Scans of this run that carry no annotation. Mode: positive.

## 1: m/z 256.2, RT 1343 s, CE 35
239.1 (100)

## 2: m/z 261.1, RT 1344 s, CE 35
98.0 (100), 261.1 (58), 242.1 (28), 243.2 (9), 99.1 (8), 140.2 (7), 217.0 (6), 219.2 (5), 237.3 (5), 121.9 (5), 230.2 (4)

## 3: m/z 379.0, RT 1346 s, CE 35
309.9 (100), 311.9 (29), 310.9 (14)

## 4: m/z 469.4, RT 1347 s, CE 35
235.2 (100), 253.2 (97), 452.0 (54), 451.0 (49), 380.1 (43), 422.9 (39), 453.2 (31), 425.3 (29), 429.0 (28), 428.2 (25), 434.2 (25), 413.4 (21), 460.3 (21), 457.9 (20), 415.4 (20), 423.9 (19), 427.4 (18), 461.1 (18), 397.1 (18), 352.6 (17), 448.7 (17), 236.2 (17), 438.5 (16), 387.6 (15), 381.1 (15), 430.0 (14), 314.5 (12), 297.2 (12)

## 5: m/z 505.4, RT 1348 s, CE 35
271.2 (100), 485.9 (12), 487.2 (12), 457.9 (12), 414.9 (11), 460.2 (10), 401.2 (9), 459.0 (8), 488.1 (6), 385.2 (6), 468.9 (6), 468.0 (5), 492.8 (5), 376.1 (5), 438.1 (4), 465.6 (4)

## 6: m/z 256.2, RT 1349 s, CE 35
239.1 (100)

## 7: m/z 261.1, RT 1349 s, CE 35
98.0 (100), 261.1 (54), 242.1 (33), 244.2 (17), 243.1 (12), 140.2 (7), 239.1 (6), 215.1 (5), 99.1 (5), 162.2 (5), 218.9 (5), 220.0 (5), 220.9 (4)

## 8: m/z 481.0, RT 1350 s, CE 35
440.0 (100), 438.0 (21), 440.9 (18), 457.6 (16), 438.9 (14)

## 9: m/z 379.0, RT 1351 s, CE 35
309.9 (100), 312.0 (29), 310.9 (13)

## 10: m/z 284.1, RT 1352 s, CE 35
239.1 (100), 240.2 (9), 257.2 (6)

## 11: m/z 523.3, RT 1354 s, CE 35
504.3 (100), 423.9 (71), 325.0 (63), 393.1 (52), 391.8 (49), 505.2 (47), 422.9 (43), 506.2 (42), 437.8 (35), 441.3 (32), 503.4 (32), 360.0 (31), 391.0 (30), 361.0 (29), 324.2 (27), 425.3 (26), 394.0 (25), 442.1 (25), 495.4 (24), 451.5 (24), 463.8 (22), 487.5 (22), 330.2 (21), 513.6 (20), 455.2 (20), 440.0 (20), 375.1 (18), 435.1 (18)

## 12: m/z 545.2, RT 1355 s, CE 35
284.1 (100), 413.7 (11), 412.3 (9), 413.0 (8)

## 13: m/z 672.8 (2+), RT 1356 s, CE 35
411.5 (100), 541.9 (84), 297.1 (11), 281.3 (8), 233.2 (4), 440.1 (4)

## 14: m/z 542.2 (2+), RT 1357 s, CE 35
411.7 (100), 281.2 (5)

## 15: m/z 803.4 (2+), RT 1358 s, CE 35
736.4 (100), 679.9 (43), 787.8 (33), 727.5 (31), 728.7 (29), 831.2 (18), 657.5 (16), 1164.9 (11), 723.5 (10), 789.4 (10), 680.9 (9), 1182.8 (9), 793.2 (8), 737.7 (7), 484.0 (7), 786.4 (7), 655.0 (6), 671.9 (6), 712.2 (6), 757.2 (5), 542.3 (5), 681.8 (5), 566.3 (5), 779.2 (5), 770.5 (5), 541.2 (5), 745.5 (4), 716.9 (4)

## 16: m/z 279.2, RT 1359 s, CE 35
262.1 (100), 180.1 (79), 162.9 (40), 234.8 (20), 144.9 (17), 263.1 (9), 162.3 (6)

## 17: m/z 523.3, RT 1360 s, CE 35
324.9 (100), 423.8 (93), 262.0 (12), 422.9 (7)

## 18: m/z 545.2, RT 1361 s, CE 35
284.1 (100), 412.8 (9), 413.7 (5)

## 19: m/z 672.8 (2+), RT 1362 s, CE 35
411.5 (100), 541.9 (81), 281.1 (8)

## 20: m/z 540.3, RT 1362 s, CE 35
379.1 (100), 409.6 (7)

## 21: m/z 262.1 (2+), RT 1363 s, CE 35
244.1 (100), 126.1 (56), 144.0 (47), 162.0 (45), 118.1 (29), 214.2 (27), 226.1 (26), 124.1 (21), 145.1 (21), 97.0 (15), 127.0 (15), 142.1 (14), 152.0 (12), 100.0 (11), 98.0 (11), 245.1 (10), 162.9 (9), 166.1 (7), 85.0 (6), 196.0 (6), 99.1 (5), 114.1 (5), 184.2 (4), 190.2 (4), 81.0 (4)

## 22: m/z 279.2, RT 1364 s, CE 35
262.1 (100), 180.1 (77), 162.9 (47), 234.9 (17), 144.9 (17), 263.1 (10)

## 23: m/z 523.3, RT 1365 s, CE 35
324.9 (100), 423.9 (79), 423.2 (11), 262.2 (10), 288.8 (4)

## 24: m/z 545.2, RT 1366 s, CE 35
284.2 (100), 412.9 (5), 413.6 (4)

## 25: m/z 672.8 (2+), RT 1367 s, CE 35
411.6 (100), 541.8 (86), 281.1 (7)

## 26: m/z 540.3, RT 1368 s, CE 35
379.2 (100), 409.6 (6), 411.2 (4)

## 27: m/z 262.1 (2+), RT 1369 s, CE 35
244.1 (100), 126.1 (59), 144.0 (49), 162.1 (43), 124.1 (26), 118.1 (26), 214.1 (22), 97.0 (19), 226.1 (18), 144.9 (16), 127.0 (15), 100.1 (13), 142.0 (12), 245.1 (11), 152.0 (10), 98.0 (7), 163.0 (7), 196.1 (6), 166.0 (5), 80.8 (5), 184.1 (5)

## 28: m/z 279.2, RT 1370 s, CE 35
262.0 (100), 180.1 (92), 162.9 (50), 234.8 (19), 145.0 (17), 263.2 (13)

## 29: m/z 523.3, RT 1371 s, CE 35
423.7 (100), 325.0 (94), 261.9 (11), 288.9 (4)

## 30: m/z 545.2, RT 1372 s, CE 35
284.1 (100), 412.8 (10), 413.6 (5)

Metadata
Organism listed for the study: Lotus japonicus
Instrument: LTQ-FT (Thermo Fisher Scientific)
Sample: tissue: leaf; organism: Lotus japonicus; ecotype: MG-20
Project: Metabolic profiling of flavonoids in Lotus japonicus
